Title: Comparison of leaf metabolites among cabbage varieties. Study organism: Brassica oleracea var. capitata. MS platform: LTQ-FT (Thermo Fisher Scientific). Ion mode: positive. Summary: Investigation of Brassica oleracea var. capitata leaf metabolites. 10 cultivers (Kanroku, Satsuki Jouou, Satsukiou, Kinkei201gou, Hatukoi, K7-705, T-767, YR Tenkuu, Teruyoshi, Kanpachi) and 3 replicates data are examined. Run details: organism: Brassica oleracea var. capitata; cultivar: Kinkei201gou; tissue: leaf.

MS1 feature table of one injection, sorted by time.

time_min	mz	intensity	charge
22.06	811.903	1.2e4	-
22.10	1146.753	2.4e4	1
22.10	726.359	1.6e4	-
22.13	818.914	2.4e4	-
22.13	224.185	1.6e4	-
22.18	609.270	4.8e4	-
22.18	540.604	9.5e3	-
22.22	164.020	1.6e4	-
22.26	269.808	9.1e3	-
22.26	819.415	7.5e3	-
22.29	469.353	5.6e4	-
22.29	378.039	4.3e4	-
22.29	539.610	1.0e4	-
22.29	539.634	8.9e3	-
22.33	609.291	4.0e4	-
22.33	320.112	2.6e4	-
22.33	355.150	1.8e4	-
22.36	308.000	1.4e4	-
22.41	551.351	2.5e4	-
22.41	269.812	1.2e4	-
22.41	142.097	9.6e3	-
22.41	469.339	7.6e3	-
22.44	697.233	4.6e4	-
22.44	938.328	2.0e4	-
22.44	539.623	1.5e4	-
22.48	267.236	9.0e3	-
22.51	224.185	1.5e4	-
22.51	235.184	1.4e4	-
22.59	469.353	4.7e4	-
22.59	610.274	1.8e4	-
22.59	1118.646	1.7e4	-
22.59	1121.730	1.3e4	-
22.64	353.170	3.3e4	-
22.64	811.903	1.3e4	-
22.64	610.305	9.4e3	-
22.64	1102.622	8.2e3	-
22.67	495.114	2.3e4	-
22.67	310.061	9.2e3	-
22.69	266.232	5.1e4	-
22.69	493.117	1.6e4	-
